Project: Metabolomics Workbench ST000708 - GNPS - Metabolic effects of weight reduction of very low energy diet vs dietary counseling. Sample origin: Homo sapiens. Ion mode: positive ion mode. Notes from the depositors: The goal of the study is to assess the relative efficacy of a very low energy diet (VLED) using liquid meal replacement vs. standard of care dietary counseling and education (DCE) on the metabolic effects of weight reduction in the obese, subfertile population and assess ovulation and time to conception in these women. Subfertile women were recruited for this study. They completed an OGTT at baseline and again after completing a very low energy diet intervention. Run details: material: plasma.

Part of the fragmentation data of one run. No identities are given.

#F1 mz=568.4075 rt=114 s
#mz,int
184.0723,111
492.3440,67
510.3542,999
568.4086,127

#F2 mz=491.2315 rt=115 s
#mz,int
147.0188,42
165.0270,61
183.0399,190
229.0031,485
379.1059,75
435.1723,999
491.2377,77

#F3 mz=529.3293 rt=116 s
#mz,int
86.0978,14
104.1066,100
162.9479,20
236.9827,15
240.0991,24
309.2050,12
327.2830,24
327.3055,11
433.1908,14
433.2737,22
445.2043,58
473.1340,13
489.2286,15
492.2824,26
492.3427,179
499.7889,62
527.6454,10
529.3278,999

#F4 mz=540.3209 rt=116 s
#mz,int
60.0824,22
104.1107,88
162.9413,74
203.0066,89
238.8768,45
319.1897,26
327.1931,78
372.9595,28
433.2173,120
436.1698,261
488.7652,191
540.3231,999

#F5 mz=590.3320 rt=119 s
#mz,int
104.1067,35
183.0396,42
183.0579,47
229.0026,221
379.1084,58
413.1128,55
435.1678,999
471.1184,34
473.2611,361
491.2188,109
491.2347,77
491.2448,43
530.1318,53
530.1405,31
532.3372,715
538.7488,78
590.3395,572

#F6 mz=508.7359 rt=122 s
#mz,int
88.1108,104
100.1136,999
104.1051,679
447.2543,469

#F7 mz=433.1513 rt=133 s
#mz,int
147.0188,46
147.1151,35
147.1407,11
151.0155,15
223.0509,66
226.9910,11
241.0640,7
245.0005,79
271.1968,22
271.2031,19
279.1152,58
321.0284,120
321.2757,17
335.1809,44
351.1994,9
377.0926,226
392.1706,66
433.1505,999

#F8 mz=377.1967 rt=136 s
#mz,int
256.9649,999
295.1936,320
317.0268,59
377.1965,999

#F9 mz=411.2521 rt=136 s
#mz,int
308.1606,64
310.1695,999
351.1811,110
351.2033,124

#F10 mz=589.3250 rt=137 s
#mz,int
59.0606,27
59.0679,9
333.1933,15
359.2768,8
467.1768,9
468.1459,36
469.1550,64
469.1756,89
529.0861,38
529.2274,28
589.3257,999

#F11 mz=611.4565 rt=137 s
#mz,int
295.1940,989
355.2184,32
551.4301,999
611.4498,144

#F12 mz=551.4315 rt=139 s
#mz,int
295.1972,999
387.1376,236
411.1805,70
431.1391,72
491.1497,77
491.2736,180
534.2882,80
551.4376,585

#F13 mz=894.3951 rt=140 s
#mz,int
521.1359,67
594.1645,118
638.1586,759
894.3878,999

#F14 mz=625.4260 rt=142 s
#mz,int
88.1140,348
88.1218,99
89.0631,250
89.1161,250
104.1016,43
104.1099,259
207.0328,122
370.1252,509
439.3610,89
521.1611,97
563.3223,201
565.2200,201
608.4230,418
616.8922,210
616.9135,999
616.9380,526
625.4210,900

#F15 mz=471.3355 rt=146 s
#mz,int
57.0741,53
71.0865,64
89.0598,55
124.9994,73
133.0829,75
229.2104,58
314.1580,48
321.2275,113
384.2309,128
389.1492,89
407.1634,54
433.1692,56
433.1944,93
436.2903,84
454.3119,435
462.8226,999
463.3265,53
471.3342,341

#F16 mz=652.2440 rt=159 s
#mz,int
592.1652,770
614.2002,392
635.2941,199
635.3710,997
637.2914,999

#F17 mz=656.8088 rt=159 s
#mz,int
337.0169,40
525.1877,71
527.1790,40
527.2010,31
581.2385,321
582.2464,120
583.2523,378
584.2538,134
637.3048,929
638.2913,55
638.3171,69
639.3118,999
640.3134,433
654.3345,94
656.8091,198

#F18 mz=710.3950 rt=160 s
#mz,int
74.0984,89
525.4133,13
581.2388,72
581.2584,19
637.2854,12
637.3068,104
650.1382,316
710.3896,999

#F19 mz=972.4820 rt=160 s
#mz,int
581.2405,172
637.3038,999
638.3084,103
654.3326,250
972.4818,164

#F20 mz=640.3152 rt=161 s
#mz,int
338.0274,13
339.0261,17
395.0916,28
396.0940,15
471.1235,15
526.1824,18
527.1876,61
528.1864,94
583.2459,127
584.2513,420
640.3133,999

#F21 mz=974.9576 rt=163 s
#mz,int
525.1864,32
581.2424,163
637.3033,999
638.3024,165
639.3116,64
654.3293,172
655.3295,41
659.2849,847
660.2875,87
974.9555,540

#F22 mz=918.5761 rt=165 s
#mz,int
282.2749,75
525.1617,34
581.2384,272
637.3069,999
918.5803,756

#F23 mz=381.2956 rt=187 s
#mz,int
154.9308,73
172.9429,251
172.9791,26
200.9649,25
200.9936,42
214.9521,26
214.9912,84
215.0202,37
216.9341,61
258.9731,29
258.9865,27
260.9174,38
260.9558,157
261.0269,40
276.9906,34
298.1661,31
320.9776,58
381.2965,999

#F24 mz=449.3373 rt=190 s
#mz,int
59.0643,84
104.9929,56
315.2257,73
323.2304,41
329.2449,41
367.2809,999
389.2566,242
389.2776,63
449.3389,146

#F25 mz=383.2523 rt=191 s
#mz,int
323.2244,999
383.2534,283

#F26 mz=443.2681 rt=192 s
#mz,int
309.2104,542
323.2252,999
341.2400,54
383.2474,351
443.2661,507

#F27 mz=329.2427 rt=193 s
#mz,int
98.9837,397
174.9918,219
176.9872,102
250.9968,83
251.0277,25
252.9985,138
329.2402,999

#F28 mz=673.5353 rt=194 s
#mz,int
329.2418,999
367.2795,174
389.2693,43
613.4875,50
613.5176,80
631.5074,31
673.5334,589

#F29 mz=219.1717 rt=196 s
#mz,int
54.9881,42
71.9534,40
98.9758,999
158.9954,178
159.0325,331
203.1432,136
219.1725,430

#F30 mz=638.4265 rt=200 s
#mz,int
59.0625,202
165.0347,16
353.2082,9
354.1890,37
526.1971,13
564.2617,11
578.1904,45
582.2742,90
636.2809,11
636.3859,8
638.4283,999

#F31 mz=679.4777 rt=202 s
#mz,int
100.1123,137
184.0723,21
618.1794,44
619.1828,258
679.4756,999

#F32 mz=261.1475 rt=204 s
#mz,int
54.9871,40
96.9583,34
98.9757,999
99.9790,227
140.0035,205
140.9621,62
141.0069,219
141.0396,46
158.9939,131
159.0065,48
159.0305,165
159.9978,134
160.0350,204
200.0621,76
201.0616,147
201.0881,41
220.0516,63
220.0956,57

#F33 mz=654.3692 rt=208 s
#mz,int
353.1820,55
581.2766,120
637.3380,999
654.3617,154

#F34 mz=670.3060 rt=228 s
#mz,int
329.0861,57
353.0201,67
541.1600,114
579.3148,43
597.1976,76
597.2272,273
617.1768,67
653.2748,999
653.3306,80
653.3581,46
670.3035,335

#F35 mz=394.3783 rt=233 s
#mz,int
59.0630,718
133.0823,98
149.0216,823
150.0271,918
151.0273,999
152.0312,273
168.0378,151
169.0390,139
170.0414,95
195.1220,255
229.9251,81
281.1675,94
282.1754,131
311.1759,86
377.2716,90
377.3086,95
377.3294,104
394.3799,855

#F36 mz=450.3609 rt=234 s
#mz,int
59.0625,999
60.0649,195
60.0830,158
149.0216,52
173.0849,50
267.0348,62
341.0474,223
341.0644,35
343.0605,35
349.3066,53
389.9804,75
390.2553,117
390.2787,75
391.2189,75
391.2803,225
433.2123,99
433.3886,79

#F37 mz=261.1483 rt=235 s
#mz,int
54.9872,46
98.9748,999
99.9793,268
140.0035,158
140.9554,83
141.0039,183
141.0383,159
158.9964,188
159.0320,204
159.9998,153
160.0367,172
180.9772,51
200.0652,53
201.0603,85
219.0664,45
220.0640,56
226.1481,45
233.1415,72

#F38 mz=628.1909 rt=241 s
#mz,int
207.0313,65
223.0623,298
267.0003,214
281.0495,187
297.0822,61
341.0144,170
355.0686,900
371.1023,999
429.0869,186
445.1189,314
593.1483,52
628.1937,706

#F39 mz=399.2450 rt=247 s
#mz,int
199.0702,145
256.9634,366
299.1586,223
338.9660,999
381.3113,46
399.2492,973

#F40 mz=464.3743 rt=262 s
#mz,int
74.0975,659
88.1130,79
223.0707,58
298.0859,39
341.0126,103
341.0426,41
342.0197,57
343.0111,145
343.0273,52
429.0964,69
431.0753,174
447.0967,142
447.1299,236
447.1540,195
447.1814,35
447.3560,47
447.3799,47
464.3731,999

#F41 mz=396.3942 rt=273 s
#mz,int
59.0624,999
338.3427,203
396.3927,424

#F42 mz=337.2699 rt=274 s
#mz,int
127.0843,104
127.0914,116
140.0826,146
183.1177,83
194.0924,129
211.1487,90
216.9513,999
254.1041,147
256.9627,49
279.1016,412
319.2957,367
337.2690,378

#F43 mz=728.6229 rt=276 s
#mz,int
71.0879,49
113.1347,37
149.0250,449
167.0322,69
261.1435,108
279.1614,224
338.3495,51
360.3147,39
391.2836,999
697.9197,36

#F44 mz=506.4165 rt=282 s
#mz,int
88.1126,572
115.0879,20
175.1177,18
321.0261,58
377.0969,85
377.1805,27
489.2003,92
506.4210,999

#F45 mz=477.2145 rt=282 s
#mz,int
213.1604,45
215.1446,93
223.0512,148
243.1741,43
271.2065,173
279.1148,252
305.0343,138
335.1776,474
361.0965,348
417.1595,999
477.2156,117

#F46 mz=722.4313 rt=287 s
#mz,int
102.1285,222
509.1837,43
565.2443,32
621.3077,592
722.4237,999

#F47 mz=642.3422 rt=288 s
#mz,int
338.1870,33
512.1951,55
513.2037,66
569.2494,106
624.3187,41
625.3190,999
642.3449,118

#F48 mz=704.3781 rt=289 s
#mz,int
184.0753,38
355.0647,46
356.0609,48
357.0768,60
372.1165,55
373.0965,62
431.1004,34
447.1175,34
643.2902,165
644.2949,999

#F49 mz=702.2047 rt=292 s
#mz,int
184.0725,815
207.0349,53
223.0636,124
266.9982,89
281.0495,210
297.0844,91
341.0166,259
355.0705,547
371.1005,508
429.0862,424
445.1207,422
519.1404,38
643.3019,72
644.2953,381
667.1731,169
702.2112,999

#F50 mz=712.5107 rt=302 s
#mz,int
88.1120,129
365.2281,28
518.8860,34
597.4619,18
597.4818,119
608.2144,9
652.1133,38
652.1509,35
695.4479,58
695.4957,19
712.5106,999

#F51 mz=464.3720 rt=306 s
#mz,int
74.0986,349
147.0660,14
149.0263,118
171.1527,15
209.0255,34
223.0622,87
341.0177,71
342.0194,21
343.0015,64
343.0277,72
429.0920,144
431.0760,48
431.0840,112
447.1083,49
447.1244,90
447.1441,25
464.3732,999

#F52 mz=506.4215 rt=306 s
#mz,int
88.1132,999
116.1411,118
251.1097,130
296.2902,94
506.4149,655

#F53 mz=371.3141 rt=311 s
#mz,int
59.0636,545
59.0799,269
69.0748,318
88.1156,205
111.0462,506
129.0542,917
129.0669,261
147.0652,265
223.0918,261
241.1755,271
250.9666,207
259.1976,615
266.9995,999
353.3010,246
353.3421,328
354.3362,288
355.0596,905
362.2482,166

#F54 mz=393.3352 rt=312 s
#mz,int
57.0709,25
71.0873,37
149.0229,676
150.0262,598
151.0282,405
167.0349,78
168.0375,79
169.0377,70
263.1561,26
280.1591,30
280.1716,29
281.1568,53
281.1747,30
376.2587,37
393.3333,999

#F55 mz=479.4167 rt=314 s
#mz,int
88.1131,999
89.1161,278
413.2621,33

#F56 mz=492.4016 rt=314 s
#mz,int
60.0819,39
100.1117,38
102.1285,999
251.0391,42
251.0513,52
307.1055,114
363.1678,309
391.2848,69
419.2348,127
475.2930,346
492.4010,630

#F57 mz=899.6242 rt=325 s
#mz,int
100.1115,18
319.1922,17
457.2050,7
627.5259,16
627.5412,52
839.5094,9
899.6262,999

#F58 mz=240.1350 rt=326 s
#mz,int
85.0408,344
85.0807,20
111.0215,26
127.0866,639
138.9695,29
139.0085,36
149.0219,48
177.0509,41
180.9760,25
198.0896,71
198.1145,47
223.1048,32
223.1280,34
240.1344,999

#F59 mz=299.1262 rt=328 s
#mz,int
57.0727,57
96.9511,37
96.9606,75
130.9361,999
187.0013,977
187.0161,136
238.9677,117
239.0179,39
243.0582,512
299.1269,899

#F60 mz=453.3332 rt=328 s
#mz,int
187.0366,477
435.3804,49
453.3356,999

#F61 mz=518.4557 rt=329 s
#mz,int
88.1132,244
431.3574,308
518.4489,999

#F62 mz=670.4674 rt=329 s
#mz,int
105.0732,53
119.0868,153
267.2703,76
413.3220,220
515.3524,47
515.3801,180
533.3802,374
653.4162,198
653.4429,999
653.4718,53
670.4602,568

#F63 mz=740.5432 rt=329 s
#mz,int
88.1124,205
184.0756,194
350.3333,30
377.2647,93
625.5157,199
722.5125,86
730.5397,215
730.5836,43
740.5374,999

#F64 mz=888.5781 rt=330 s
#mz,int
441.2946,52
547.4771,22
628.5411,93
694.4449,24
752.5023,25
752.5546,127
803.5138,44
828.4669,53
828.4935,551
828.5300,276
857.4625,108
888.5895,999

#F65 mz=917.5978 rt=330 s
#mz,int
217.1584,185
219.1742,999
469.3746,368
470.3657,678
471.3736,621
524.2785,496
575.2642,372
631.2864,101
631.3211,353
686.4065,105
743.4562,109
752.5158,110
753.5132,132
770.4805,133
770.5060,200
854.4873,187
857.5080,94
914.6989,202

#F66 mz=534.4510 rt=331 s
#mz,int
88.1131,679
143.1208,65
147.1172,50
397.0522,136
419.2249,84
517.3422,155
534.4537,999

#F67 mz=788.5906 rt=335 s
#mz,int
184.0715,134
602.5181,43
603.5212,176
730.5361,999

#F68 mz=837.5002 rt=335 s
#mz,int
547.4779,16
569.4588,45
651.5434,24
652.5358,368
693.4462,77
752.5181,458
837.4940,999

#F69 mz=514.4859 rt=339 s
#mz,int
88.0769,74
88.1115,561
413.2712,288
465.3900,102
497.4013,140
514.4851,999

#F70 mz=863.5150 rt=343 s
#mz,int
595.4716,86
719.4610,103
778.5362,617
863.5114,999

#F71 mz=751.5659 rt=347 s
#mz,int
184.0718,113
185.0751,13
503.3051,8
542.4822,17
542.4955,24
595.4669,22
666.4786,112
719.4597,43
722.5384,10
725.5531,234
741.5267,7
751.5601,999

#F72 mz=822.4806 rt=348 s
#mz,int
184.0751,24
579.5358,142
637.5588,21
726.5596,29
762.5511,13
764.5462,107
792.5232,89
822.4877,999

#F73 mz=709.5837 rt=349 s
#mz,int
184.0717,18
496.5031,27
520.5002,11
526.5148,115
616.1780,12
650.5087,265
709.5778,999

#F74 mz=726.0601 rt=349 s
#mz,int
146.9803,35
542.4894,544
543.4929,450
666.4815,683
667.4855,999
726.0599,95
